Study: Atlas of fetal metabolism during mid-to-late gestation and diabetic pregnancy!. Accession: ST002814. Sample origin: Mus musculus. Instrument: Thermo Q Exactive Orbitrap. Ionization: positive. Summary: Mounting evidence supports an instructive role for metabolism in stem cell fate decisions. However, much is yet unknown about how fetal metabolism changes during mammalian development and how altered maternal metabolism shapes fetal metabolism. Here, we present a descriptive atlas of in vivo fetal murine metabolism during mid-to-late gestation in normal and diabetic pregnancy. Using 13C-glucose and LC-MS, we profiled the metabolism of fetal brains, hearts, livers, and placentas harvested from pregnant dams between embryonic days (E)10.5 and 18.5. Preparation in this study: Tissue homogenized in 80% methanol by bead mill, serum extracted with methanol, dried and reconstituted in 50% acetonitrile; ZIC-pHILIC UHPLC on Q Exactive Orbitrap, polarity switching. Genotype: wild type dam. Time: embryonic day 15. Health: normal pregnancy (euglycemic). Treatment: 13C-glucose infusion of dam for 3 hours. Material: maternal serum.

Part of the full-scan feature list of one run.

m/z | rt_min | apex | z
412.233 | 4.36 | 8.6e4 | -
368.207 | 4.36 | 8.6e4 | -
138.042 | 4.36 | 7.3e4 | -
194.047 | 4.36 | 7.0e4 | -
88.098 | 4.36 | 5.4e4 | -
372.147 | 4.36 | 4.9e4 | -
137.088 | 4.36 | 4.8e4 | -
212.103 | 4.36 | 4.8e4 | -
129.102 | 4.36 | 4.2e4 | -
148.060 | 4.36 | 4.0e4 | -
164.037 | 4.36 | 3.5e4 | -
215.102 | 4.36 | 3.3e4 | -
366.191 | 4.36 | 3.1e4 | -
350.143 | 4.36 | 2.8e4 | -
438.195 | 4.36 | 2.6e4 | -
372.200 | 4.36 | 2.5e4 | -
297.179 | 4.36 | 1.9e4 | -
263.088 | 4.36 | 1.6e4 | -
132.060 | 4.42 | 3.3e5 | -
343.188 | 4.42 | 3.0e5 | 1
240.108 | 4.42 | 2.7e5 | 1
197.113 | 4.42 | 1.9e5 | -
132.116 | 4.42 | 1.6e5 | -
144.055 | 4.42 | 1.2e5 | -
118.050 | 4.42 | 9.3e4 | -
212.010 | 4.42 | 5.9e4 | -
307.150 | 4.42 | 5.4e4 | -
312.146 | 4.42 | 3.7e4 | -
203.081 | 4.42 | 2.6e4 | -
360.164 | 4.42 | 2.6e4 | -
162.021 | 4.42 | 1.9e4 | -
132.096 | 4.47 | 2.9e5 | -
370.232 | 4.47 | 2.4e5 | 1
221.091 | 4.47 | 1.8e5 | -
232.128 | 4.47 | 1.1e5 | -
326.179 | 4.47 | 8.4e4 | -
470.238 | 4.47 | 6.9e4 | -
145.099 | 4.47 | 5.9e4 | -
258.094 | 4.47 | 5.6e4 | -
136.075 | 4.47 | 5.3e4 | -
618.389 | 4.47 | 4.4e4 | -
413.372 | 4.47 | 4.4e4 | -
210.078 | 4.47 | 4.2e4 | -
269.136 | 4.47 | 4.1e4 | -
197.077 | 4.47 | 3.3e4 | -
231.107 | 4.47 | 2.7e4 | -
320.044 | 4.47 | 2.3e4 | -
115.123 | 4.47 | 1.9e4 | -
175.001 | 4.52 | 1.6e5 | -
133.099 | 4.52 | 1.6e5 | -
364.135 | 4.52 | 1.4e5 | -
192.065 | 4.52 | 1.4e5 | -
204.087 | 4.52 | 1.2e5 | 1
455.186 | 4.52 | 1.0e5 | -
144.057 | 4.52 | 9.1e4 | -
345.129 | 4.52 | 9.1e4 | -
168.076 | 4.52 | 8.6e4 | -
295.065 | 4.52 | 8.5e4 | -
200.175 | 4.52 | 8.3e4 | -
117.139 | 4.52 | 8.3e4 | -
341.155 | 4.52 | 8.2e4 | -
321.040 | 4.52 | 7.9e4 | -
342.310 | 4.52 | 7.6e4 | -
144.106 | 4.52 | 6.4e4 | -
261.120 | 4.52 | 5.1e4 | -
439.183 | 4.52 | 3.6e4 | -
325.141 | 4.52 | 3.6e4 | -
144.078 | 4.52 | 3.2e4 | -
267.133 | 4.52 | 3.1e4 | -
361.126 | 4.52 | 2.2e4 | -
133.079 | 4.52 | 2.1e4 | -
186.221 | 4.52 | 1.5e4 | -
204.153 | 4.58 | 2.9e5 | 1
231.073 | 4.58 | 2.2e5 | 1
204.046 | 4.58 | 2.1e5 | -
144.119 | 4.58 | 1.3e5 | -
132.122 | 4.58 | 1.0e5 | -
204.135 | 4.58 | 8.8e4 | -
132.093 | 4.58 | 8.3e4 | -
204.104 | 4.58 | 7.9e4 | -
204.162 | 4.58 | 7.2e4 | -
204.082 | 4.58 | 6.9e4 | -
514.310 | 4.58 | 6.6e4 | -
204.107 | 4.58 | 5.7e4 | -
145.049 | 4.58 | 5.2e4 | -
430.153 | 4.58 | 5.0e4 | -
233.041 | 4.58 | 4.3e4 | -
250.079 | 4.58 | 4.1e4 | -
144.124 | 4.58 | 2.7e4 | -
133.065 | 4.58 | 2.5e4 | -
768.396 | 4.58 | 2.4e4 | -
532.127 | 4.58 | 2.4e4 | -
354.283 | 4.58 | 2.2e4 | -
86.105 | 4.58 | 2.1e4 | -
132.141 | 4.63 | 3.5e5 | 1
121.107 | 4.63 | 1.3e5 | -
399.017 | 4.63 | 7.8e4 | -
85.028 | 4.63 | 6.9e4 | -
420.178 | 4.63 | 5.8e4 | -
218.071 | 4.63 | 4.5e4 | -
508.129 | 4.63 | 3.6e4 | -
144.088 | 4.63 | 3.2e4 | -
176.065 | 4.63 | 3.2e4 | -
121.054 | 4.63 | 3.0e4 | -
161.091 | 4.63 | 2.9e4 | -
247.047 | 4.63 | 2.8e4 | -
360.067 | 4.63 | 2.0e4 | -
242.157 | 4.63 | 1.7e4 | -
132.119 | 4.69 | 2.7e5 | 1
204.200 | 4.69 | 2.4e5 | 1
122.069 | 4.69 | 2.0e5 | 1
204.156 | 4.69 | 1.8e5 | 1
118.051 | 4.69 | 1.4e5 | -
204.042 | 4.69 | 1.3e5 | -
132.095 | 4.69 | 1.1e5 | -
132.112 | 4.69 | 1.0e5 | -
205.120 | 4.69 | 9.7e4 | -
204.141 | 4.69 | 9.6e4 | -
204.109 | 4.69 | 9.6e4 | -
219.096 | 4.69 | 7.2e4 | -
132.110 | 4.69 | 6.9e4 | -
204.138 | 4.69 | 6.6e4 | -
127.123 | 4.69 | 4.2e4 | -
120.076 | 4.69 | 3.3e4 | -
110.071 | 4.69 | 2.7e4 | -
144.113 | 4.69 | 2.2e4 | -
199.084 | 4.69 | 1.6e4 | -
204.092 | 4.74 | 2.7e5 | 1
102.066 | 4.74 | 1.5e5 | -
121.107 | 4.74 | 1.4e5 | -
118.076 | 4.74 | 1.3e5 | -
118.094 | 4.74 | 1.2e5 | -
132.090 | 4.74 | 1.0e5 | -
121.076 | 4.74 | 9.0e4 | -
201.195 | 4.74 | 8.8e4 | -
87.100 | 4.74 | 7.3e4 | -
186.112 | 4.74 | 6.2e4 | -
241.078 | 4.74 | 4.3e4 | -
345.175 | 4.74 | 4.3e4 | -
152.070 | 4.74 | 4.1e4 | -
231.144 | 4.74 | 3.9e4 | -
220.100 | 4.74 | 3.3e4 | -
179.004 | 4.74 | 2.6e4 | -
222.107 | 4.74 | 2.5e4 | -
221.103 | 4.74 | 2.4e4 | -
86.118 | 4.74 | 1.6e4 | -
132.142 | 4.79 | 3.7e5 | -
132.106 | 4.79 | 2.1e5 | -
204.130 | 4.79 | 1.6e5 | -
121.057 | 4.79 | 1.3e5 | -
193.094 | 4.79 | 1.2e5 | -
176.139 | 4.79 | 6.1e4 | -
312.110 | 4.79 | 4.7e4 | -
321.200 | 4.79 | 4.3e4 | -
413.139 | 4.79 | 4.0e4 | -
190.082 | 4.79 | 3.8e4 | -
306.165 | 4.79 | 3.4e4 | -
610.103 | 4.79 | 3.1e4 | -
193.154 | 4.79 | 2.5e4 | -
350.190 | 4.79 | 2.3e4 | -
334.091 | 4.79 | 2.0e4 | -
118.069 | 4.84 | 2.1e5 | -
118.050 | 4.84 | 2.0e5 | -
235.164 | 4.84 | 1.8e5 | -
121.037 | 4.84 | 1.1e5 | -
747.267 | 4.84 | 7.8e4 | 1
164.091 | 4.84 | 5.5e4 | -
107.967 | 4.84 | 3.1e4 | -
186.148 | 4.84 | 2.1e4 | -
320.180 | 4.89 | 3.5e5 | 1
132.085 | 4.89 | 3.3e5 | -
286.096 | 4.89 | 2.1e5 | -
150.037 | 4.89 | 1.3e5 | -
209.068 | 4.89 | 5.6e4 | -
444.235 | 4.89 | 2.6e4 | -
281.141 | 4.89 | 2.2e4 | -
118.081 | 4.94 | 1.7e5 | -
118.093 | 4.94 | 1.2e5 | -
227.042 | 4.94 | 8.9e4 | -
119.093 | 4.94 | 7.4e4 | -
291.069 | 4.94 | 5.5e4 | -
150.083 | 4.94 | 4.4e4 | -
187.107 | 4.94 | 4.1e4 | -
214.078 | 4.94 | 3.8e4 | -
197.053 | 4.94 | 2.5e4 | -
318.130 | 4.94 | 2.4e4 | -
90.092 | 4.94 | 2.0e4 | -
104.053 | 4.99 | 2.5e5 | -
118.092 | 4.99 | 2.4e5 | 1
338.136 | 4.99 | 2.2e5 | 1
361.144 | 4.99 | 2.1e5 | 1
269.087 | 4.99 | 1.3e5 | 1
151.057 | 4.99 | 1.2e5 | -
341.134 | 4.99 | 1.2e5 | -
292.149 | 4.99 | 8.7e4 | -
155.044 | 4.99 | 8.7e4 | -
151.055 | 4.99 | 6.8e4 | -
388.188 | 4.99 | 6.4e4 | -
121.107 | 4.99 | 6.3e4 | -
276.079 | 4.99 | 5.6e4 | -
